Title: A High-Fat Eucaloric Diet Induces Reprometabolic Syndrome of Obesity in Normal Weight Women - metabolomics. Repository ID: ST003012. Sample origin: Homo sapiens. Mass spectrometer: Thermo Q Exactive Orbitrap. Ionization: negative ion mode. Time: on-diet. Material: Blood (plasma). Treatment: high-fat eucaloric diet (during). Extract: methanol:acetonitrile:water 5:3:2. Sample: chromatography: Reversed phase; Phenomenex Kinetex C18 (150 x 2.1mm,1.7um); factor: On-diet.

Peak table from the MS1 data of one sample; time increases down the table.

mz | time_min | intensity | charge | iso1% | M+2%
97.328 | 2.90 | 1.1e5 | - | - | -
701.538 | 2.90 | 9.7e4 | - | - | -
597.369 | 2.91 | 3.7e5 | 1 | 48 | -
728.560 | 2.91 | 2.4e5 | - | - | -
293.180 | 2.91 | 7.3e4 | - | - | -
475.379 | 2.91 | 7.2e4 | - | - | -
854.589 | 2.91 | 5.0e4 | - | - | -
160.087 | 2.91 | 9.3e4 | - | - | -
192.088 | 2.91 | 6.6e4 | - | - | -
101.059 | 2.91 | 6.1e4 | - | - | -
118.003 | 2.92 | 7.9e4 | - | - | -
169.061 | 2.92 | 6.9e4 | - | - | -
84.008 | 2.92 | 3.6e5 | - | - | -
392.310 | 2.92 | 2.9e5 | - | - | -
194.049 | 2.92 | 1.5e5 | - | - | -
467.374 | 2.92 | 1.4e5 | - | - | -
340.204 | 2.92 | 1.4e5 | - | - | -
94.979 | 2.92 | 1.2e5 | - | - | -
414.305 | 2.92 | 1.0e5 | - | - | -
161.913 | 2.92 | 1.0e5 | - | - | -
171.102 | 2.92 | 9.9e4 | - | - | -
392.320 | 2.92 | 8.6e4 | - | - | -
669.299 | 2.92 | 8.6e4 | - | - | -
277.184 | 2.92 | 8.3e4 | - | - | -
172.957 | 2.92 | 8.2e4 | - | - | -
367.358 | 2.92 | 7.9e4 | - | - | -
780.574 | 2.92 | 7.2e4 | - | - | -
77.013 | 2.92 | 7.2e4 | - | - | -
375.262 | 2.92 | 7.0e4 | - | - | -
129.975 | 2.92 | 6.6e4 | - | - | -
106.043 | 2.93 | 2.8e5 | - | - | -
96.008 | 2.93 | 2.7e5 | - | - | -
341.270 | 2.93 | 1.4e5 | - | - | -
84.021 | 2.93 | 9.7e4 | - | - | -
117.931 | 2.93 | 9.4e4 | - | - | -
116.934 | 2.93 | 8.3e4 | - | - | -
748.529 | 2.93 | 7.3e4 | - | - | -
752.560 | 2.93 | 7.1e4 | - | - | -
389.283 | 2.93 | 2.1e5 | - | - | -
862.554 | 2.93 | 6.1e4 | - | - | -
700.530 | 2.94 | 1.5e5 | - | - | -
281.127 | 2.94 | 7.6e4 | - | - | -
307.143 | 2.94 | 7.5e4 | - | - | -
182.950 | 2.94 | 7.1e4 | - | - | -
702.544 | 2.94 | 6.6e4 | - | - | -
367.262 | 2.95 | 2.6e5 | - | - | -
778.575 | 2.95 | 1.5e5 | - | - | -
451.326 | 2.95 | 1.4e5 | - | - | -
587.340 | 2.95 | 7.5e4 | - | - | -
845.611 | 2.95 | 5.4e4 | - | - | -
613.560 | 2.96 | 1.1e5 | - | - | -
299.259 | 2.97 | 7.9e4 | - | - | -
154.040 | 2.97 | 6.1e4 | - | - | -
338.240 | 2.97 | 1.1e5 | - | - | -
158.071 | 2.98 | 3.5e5 | - | - | -
149.082 | 2.98 | 2.8e5 | - | - | -
201.078 | 2.98 | 2.3e5 | - | - | -
203.093 | 2.98 | 2.2e5 | - | - | -
148.070 | 2.98 | 2.2e5 | - | - | -
175.098 | 2.98 | 1.9e5 | - | - | -
158.054 | 2.98 | 1.9e5 | - | - | -
222.078 | 2.98 | 1.9e5 | - | - | -
166.061 | 2.98 | 1.8e5 | - | - | -
176.082 | 2.98 | 1.8e5 | - | - | -
123.066 | 2.98 | 1.7e5 | - | - | -
122.071 | 2.98 | 1.7e5 | - | - | -
232.084 | 2.98 | 1.3e5 | - | - | -
199.081 | 2.98 | 1.2e5 | - | - | -
292.132 | 2.98 | 1.2e5 | - | - | -
214.092 | 2.98 | 1.2e5 | - | - | -
172.051 | 2.98 | 1.1e5 | - | - | -
246.100 | 2.98 | 1.1e5 | - | - | -
227.069 | 2.98 | 1.0e5 | - | - | -
203.104 | 2.98 | 1.0e5 | - | - | -
236.094 | 2.98 | 1.0e5 | - | - | -
240.089 | 2.98 | 9.3e4 | - | - | -
91.002 | 2.98 | 9.1e4 | - | - | -
218.068 | 2.98 | 8.6e4 | - | - | -
206.076 | 2.98 | 8.2e4 | - | - | -
160.051 | 2.98 | 3.3e5 | - | - | -
119.060 | 2.98 | 3.3e5 | - | - | -
215.105 | 2.98 | 2.5e5 | - | - | -
164.082 | 2.98 | 2.4e5 | - | - | -
135.055 | 2.98 | 2.2e5 | - | - | -
160.070 | 2.98 | 2.0e5 | - | - | -
197.083 | 2.98 | 2.0e5 | - | - | -
241.121 | 2.98 | 1.8e5 | - | - | -
663.507 | 2.98 | 1.7e5 | - | - | -
202.109 | 2.98 | 1.5e5 | - | - | -
280.132 | 2.98 | 1.5e5 | - | - | -
229.121 | 2.98 | 1.4e5 | - | - | -
269.116 | 2.98 | 1.3e5 | - | - | -
231.100 | 2.98 | 1.3e5 | - | - | -
242.105 | 2.98 | 1.3e5 | - | - | -
125.054 | 2.98 | 1.2e5 | - | - | -
268.132 | 2.98 | 1.2e5 | - | - | -
199.098 | 2.98 | 1.1e5 | - | - | -
374.282 | 2.98 | 1.1e5 | - | - | -
147.055 | 2.98 | 8.7e4 | - | - | -
179.093 | 2.98 | 8.7e4 | - | - | -
268.095 | 2.98 | 8.5e4 | - | - | -
213.078 | 2.98 | 8.4e4 | - | - | -
151.070 | 2.98 | 8.0e4 | - | - | -
722.514 | 2.98 | 7.0e4 | - | - | -
315.254 | 2.99 | 3.0e5 | - | - | -
807.604 | 2.99 | 2.3e5 | - | - | -
195.067 | 2.99 | 1.4e5 | - | - | -
65.171 | 2.99 | 1.2e5 | - | - | -
313.192 | 2.99 | 1.1e5 | - | - | -
320.271 | 2.99 | 9.6e4 | - | - | -
726.545 | 2.99 | 3.7e5 | - | - | -
417.341 | 2.99 | 3.5e5 | 1 | 30 | -
65.060 | 2.99 | 3.5e5 | - | - | -
729.626 | 2.99 | 3.5e5 | 1 | 67 | -
97.003 | 2.99 | 3.3e5 | - | - | -
94.003 | 2.99 | 2.9e5 | - | - | -
116.933 | 2.99 | 2.3e5 | - | - | -
128.034 | 2.99 | 2.2e5 | - | - | -
495.318 | 2.99 | 2.1e5 | - | - | -
808.606 | 2.99 | 2.0e5 | - | - | -
794.572 | 2.99 | 1.5e5 | - | - | -
92.032 | 2.99 | 1.4e5 | - | - | -
395.151 | 2.99 | 1.4e5 | - | - | -
84.019 | 2.99 | 1.3e5 | - | - | -
108.046 | 2.99 | 1.1e5 | - | - | -
65.059 | 2.99 | 1.1e5 | - | - | -
117.931 | 2.99 | 1.1e5 | - | - | -
116.961 | 2.99 | 1.1e5 | - | - | -
296.127 | 2.99 | 9.6e4 | - | - | -
167.020 | 2.99 | 8.5e4 | - | - | -
109.003 | 2.99 | 8.3e4 | - | - | -
124.998 | 2.99 | 7.8e4 | - | - | -
141.029 | 2.99 | 6.9e4 | - | - | -
265.148 | 3.00 | 3.3e5 | - | - | -
559.471 | 3.00 | 2.0e5 | - | - | -
509.362 | 3.00 | 1.5e5 | - | - | -
861.551 | 3.00 | 1.4e5 | 1 | 51 | -
886.554 | 3.00 | 1.4e5 | - | - | -
67.950 | 3.00 | 1.3e5 | - | - | -
293.180 | 3.00 | 1.0e5 | - | - | -
375.319 | 3.00 | 9.7e4 | - | - | -
206.068 | 3.00 | 6.9e4 | - | - | -
145.038 | 3.00 | 6.3e4 | - | - | -
117.931 | 3.00 | 1.1e5 | - | - | -
309.175 | 3.00 | 9.0e4 | - | - | -
94.040 | 3.01 | 3.0e5 | - | - | -
180.033 | 3.01 | 2.7e5 | - | - | -
67.029 | 3.01 | 2.6e5 | - | - | -
111.055 | 3.01 | 1.9e5 | - | - | -
193.072 | 3.01 | 1.5e5 | - | - | -
112.050 | 3.01 | 1.4e5 | - | - | -
151.050 | 3.01 | 1.4e5 | - | - | -
729.564 | 3.01 | 1.2e5 | - | - | -
112.998 | 3.01 | 1.2e5 | - | - | -
421.167 | 3.01 | 9.4e4 | - | - | -
108.032 | 3.01 | 9.4e4 | - | - | -
207.088 | 3.01 | 8.0e4 | - | - | -
585.488 | 3.01 | 3.3e5 | 1 | 49 | -
755.641 | 3.01 | 3.1e5 | 1 | 54 | -
70.312 | 3.01 | 2.7e5 | - | - | -
230.105 | 3.01 | 2.5e5 | - | - | -
67.950 | 3.01 | 2.3e5 | - | - | -
833.619 | 3.01 | 1.8e5 | 1 | 57 | -
133.943 | 3.01 | 1.1e5 | - | - | -
689.522 | 3.01 | 1.0e5 | - | - | -
267.100 | 3.01 | 1.0e5 | - | - | -
521.334 | 3.01 | 9.7e4 | - | - | -
317.226 | 3.01 | 9.2e4 | - | - | -
443.357 | 3.01 | 8.9e4 | - | - | -
230.068 | 3.01 | 8.7e4 | - | - | -
68.062 | 3.01 | 8.7e4 | - | - | -
242.176 | 3.01 | 8.6e4 | - | - | -
319.143 | 3.01 | 8.4e4 | - | - | -
349.236 | 3.02 | 3.8e5 | 1 | 21 | -
341.270 | 3.02 | 1.2e5 | - | - | -
139.061 | 3.02 | 7.7e4 | - | - | -
245.116 | 3.03 | 7.8e4 | - | - | -
176.093 | 3.04 | 2.7e5 | - | - | -
226.110 | 3.04 | 1.9e5 | - | - | -
218.104 | 3.04 | 1.7e5 | - | - | -
131.060 | 3.04 | 1.2e5 | - | - | -
129.045 | 3.04 | 1.2e5 | - | - | -
290.116 | 3.04 | 8.7e4 | - | - | -
143.070 | 3.04 | 6.5e4 | - | - | -
155.045 | 3.04 | 6.2e4 | - | - | -
863.563 | 3.04 | 5.4e4 | - | - | -
313.079 | 3.04 | 1.1e5 | - | - | -
617.483 | 3.04 | 9.1e4 | - | - | -
117.932 | 3.04 | 8.8e4 | - | - | -
298.157 | 3.04 | 8.8e4 | - | - | -
389.276 | 3.04 | 8.4e4 | - | - | -
752.560 | 3.04 | 8.4e4 | - | - | -
850.561 | 3.04 | 8.1e4 | - | - | -
116.914 | 3.04 | 7.4e4 | - | - | -
112.039 | 3.04 | 7.0e4 | - | - | -
702.544 | 3.04 | 6.7e4 | - | - | -
795.575 | 3.04 | 6.5e4 | - | - | -
611.330 | 3.05 | 3.4e5 | - | - | -
389.331 | 3.05 | 1.5e5 | - | - | -
218.068 | 3.05 | 8.1e4 | - | - | -
